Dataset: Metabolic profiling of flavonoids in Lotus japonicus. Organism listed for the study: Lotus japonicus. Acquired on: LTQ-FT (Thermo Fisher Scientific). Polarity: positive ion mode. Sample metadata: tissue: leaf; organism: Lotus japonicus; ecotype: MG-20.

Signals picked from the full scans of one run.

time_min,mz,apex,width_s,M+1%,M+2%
43.11,457.207,4.6e4,10,28,-
43.12,235.180,1.3e4,7,-,-
43.14,376.038,7.4e4,23,-,-
43.14,380.032,2.3e4,59,-,-
43.15,271.188,2.7e4,8,-,-
43.16,1118.680,3.8e4,2,-,-
43.18,249.206,3.9e4,22,-,-
43.20,304.641,1.4e4,16,-,-
43.26,207.161,9.1e4,5,-,-
43.26,551.854,1.4e4,20,-,-
43.28,266.232,3.3e4,19,-,-
43.29,271.188,2.5e4,6,-,-
43.29,771.213,1.7e4,8,-,-
43.30,1139.613,2.6e4,4,-,-
43.33,960.524,2.0e4,9,32,-
43.33,858.281,1.4e4,9,-,-
43.33,379.040,3.2e4,3,-,-
43.34,1113.545,1.7e4,13,59,-
43.34,405.208,1.3e4,23,31,-
43.36,959.520,4.0e4,12,-,-
43.36,304.640,1.4e4,6,-,-
43.36,235.180,1.3e4,4,-,-
43.40,810.398,7.0e4,3,-,-
43.40,272.190,3.5e4,3,-,-
43.40,1101.655,2.2e4,7,-,-
43.40,304.641,1.4e4,8,-,-
43.42,235.180,1.5e4,7,-,-
43.44,559.362,1.5e4,118,22,-
43.45,1410.413,1.5e4,8,-,-
43.45,751.117,1.5e4,9,-,-
43.47,719.179,6.8e4,10,35,-
43.47,1305.469,1.8e4,9,-,-
43.47,405.207,1.3e4,4,-,-
43.48,266.232,3.7e4,9,-,-
43.48,357.112,2.3e4,10,27,-
43.48,759.110,1.6e4,10,60,80
43.51,550.848,2.0e4,67,18,-
43.54,459.222,3.8e4,11,-,-
43.54,712.322,2.9e4,16,-,-
43.54,1101.655,2.1e4,7,-,-
43.54,235.180,1.6e4,8,-,-
43.58,712.824,2.1e4,15,-,-
43.58,250.209,4.6e4,3,-,-
43.59,1423.636,2.9e4,13,68,-
43.61,249.206,4.2e4,9,-,-
43.64,266.232,3.3e4,8,-,-
43.64,380.032,1.8e4,8,-,-
43.64,1121.572,1.6e4,10,98,-
43.65,235.180,1.7e4,4,-,-
43.66,610.274,5.3e4,5,-,-
43.67,817.987,1.8e4,6,-,-
43.72,946.508,1.6e4,10,-,-
43.75,945.505,3.3e4,9,-,-
43.75,304.641,1.7e4,60,41,-
43.75,235.180,1.5e4,5,-,-
43.77,540.614,3.8e4,3,-,-
43.77,817.002,1.9e4,5,-,-
43.78,1101.655,2.2e4,11,-,-
43.84,235.180,1.4e4,9,-,-
43.85,810.389,6.8e4,4,-,-
43.86,271.188,3.0e4,15,-,-
43.86,540.947,1.4e4,17,-,-
43.90,249.206,4.0e4,16,-,-
43.92,551.854,1.3e4,9,-,-
43.93,1121.737,2.0e4,3,-,-
43.95,235.180,1.4e4,6,-,-
43.97,266.232,3.5e4,5,-,-
43.97,249.206,3.2e4,3,-,-
43.98,562.843,1.9e4,144,-,-
44.00,271.188,3.3e4,5,-,-
44.00,562.334,2.4e4,159,37,-
44.05,376.038,7.2e4,42,-,-
44.05,249.206,3.9e4,5,-,-
44.06,374.564,1.6e4,75,-,-
44.09,551.334,4.2e4,5,-,-
44.09,249.206,3.6e4,5,-,-
44.09,665.281,2.2e4,10,-,-
44.09,235.180,1.7e4,6,-,-
44.10,379.040,2.5e4,4,-,-
44.10,1126.637,2.3e4,4,-,-
44.12,266.232,3.5e4,8,-,-
44.12,1077.547,3.1e4,10,60,-
44.12,540.947,1.5e4,15,-,-
44.14,378.035,6.0e4,5,-,-
44.14,1323.620,2.4e4,10,-,-
44.14,943.525,1.6e4,9,58,-
44.16,271.188,3.0e4,12,-,-
44.18,377.042,6.1e4,3,-,-
44.19,1324.623,1.5e4,11,-,-
44.20,266.232,2.8e4,5,22,-
44.23,819.984,2.3e4,3,-,-
44.23,1102.658,1.7e4,5,-,-
44.26,1127.686,2.1e4,8,-,-
44.26,818.913,2.0e4,4,-,-
44.27,550.847,1.7e4,4,-,-
44.27,235.180,1.6e4,4,-,-
44.28,266.232,3.5e4,8,-,-
44.28,1118.679,1.5e4,6,-,-
44.33,249.206,3.8e4,10,-,-
44.34,271.188,3.1e4,9,-,-
44.36,550.848,2.0e4,16,-,-
44.36,235.180,1.5e4,7,-,-
44.40,812.919,2.4e4,3,-,-
44.41,551.854,1.7e4,10,-,-
44.41,1128.391,1.6e4,25,-,-
44.42,266.232,3.4e4,6,-,-
44.44,378.035,6.7e4,20,-,-
44.48,643.288,1.6e4,10,-,-
44.49,814.966,2.7e4,5,-,-
44.50,315.648,1.9e4,5,-,-
44.50,405.207,1.3e4,34,-,-
44.52,631.283,2.9e4,10,-,-
44.52,642.789,2.4e4,15,-,-
44.52,632.800,1.6e4,9,-,-
44.52,551.854,1.3e4,11,-,-
44.53,376.038,7.2e4,21,-,-
44.53,266.232,4.0e4,4,-,-
44.53,1101.655,2.2e4,8,-,-
44.54,563.343,2.8e4,3,-,-
44.54,1126.642,2.6e4,5,-,-
44.55,249.206,3.8e4,15,-,-
44.55,1284.568,2.7e4,10,-,-
44.55,631.784,1.4e4,10,-,-
44.56,630.793,2.9e4,14,-,-
44.56,650.269,2.3e4,14,-,-
44.56,1099.531,1.5e4,10,52,-
44.58,1264.593,2.1e4,13,27,-
44.59,953.474,7.5e4,12,58,22
44.59,1283.565,3.4e4,14,-,-
44.59,380.032,2.4e4,64,-,-
44.59,550.848,1.8e4,7,17,-
44.59,1115.526,1.5e4,11,70,-
44.59,685.255,1.4e4,8,50,-
44.59,1285.573,1.3e4,7,-,-
44.61,1263.590,8.2e4,13,-,-
44.61,271.188,3.1e4,11,-,-
44.61,817.988,1.7e4,30,-,-
44.61,650.771,1.3e4,13,-,-
44.62,1262.087,7.6e4,3,53,-
44.63,777.442,2.3e4,15,-,-
44.63,642.286,6.0e4,10,-,-
44.66,378.035,6.9e4,14,-,-
44.66,572.255,4.8e4,11,25,-
44.67,624.288,1.5e4,12,71,-
44.69,249.206,3.9e4,4,-,-
44.69,1247.569,1.7e4,9,-,-
44.70,577.210,1.4e4,12,-,-
44.73,249.206,3.8e4,3,-,-
44.73,551.854,1.5e4,21,-,-
44.75,378.035,7.1e4,14,-,-
44.77,235.180,1.5e4,8,-,-
44.81,405.208,1.3e4,19,36,-
44.82,207.161,7.6e4,3,-,-
44.83,271.188,3.1e4,15,-,-
44.83,304.641,1.6e4,18,-,-
44.84,249.206,3.9e4,7,-,-
44.84,1102.659,1.7e4,8,-,-
44.85,379.039,4.4e4,3,-,-
44.85,540.612,3.9e4,3,-,-
44.86,795.344,5.4e4,12,50,-
44.87,1139.609,2.4e4,4,17,-
44.88,550.848,1.9e4,19,-,-
44.90,272.193,3.5e4,5,-,-
44.91,266.232,3.4e4,5,-,-
44.94,249.206,3.9e4,8,21,-
44.95,1126.648,4.7e4,6,-,-
44.95,1118.676,2.6e4,3,-,-
44.95,561.832,3.3e4,843,24,-
44.99,550.848,2.0e4,4,-,-
45.00,810.895,1.5e4,8,-,-
45.02,1247.567,1.3e4,12,-,-
45.03,377.041,5.7e4,3,-,-
45.05,945.505,3.1e4,18,-,-
45.05,374.565,1.4e4,64,74,-
45.06,207.157,9.2e4,5,-,-
45.06,610.273,7.1e4,4,-,-
45.07,1140.603,1.6e4,4,-,-
45.07,814.965,1.4e4,4,-,-
45.08,249.206,3.4e4,9,-,-
45.11,378.035,6.8e4,19,-,-
45.11,946.509,1.6e4,17,-,-
45.11,304.641,1.5e4,19,-,-
45.13,376.038,7.2e4,43,-,-
45.13,550.848,1.9e4,14,-,-
45.17,810.391,7.8e4,3,-,-
45.17,235.180,1.4e4,4,-,-
45.20,249.206,3.9e4,15,17,-
45.20,1102.658,1.5e4,8,32,-
45.24,266.232,3.3e4,6,21,-
45.25,559.362,1.4e4,123,-,-
45.30,235.180,1.7e4,7,-,-
45.31,550.848,1.9e4,7,-,-
45.31,1118.678,1.4e4,4,-,-
45.32,377.044,5.1e4,5,-,-
45.32,570.325,2.6e4,5,-,-
45.33,562.843,1.9e4,164,-,-
45.35,380.032,2.0e4,8,-,-
45.39,266.232,2.8e4,6,-,-
45.42,651.302,2.4e4,9,-,-
45.43,652.307,2.1e4,6,-,-
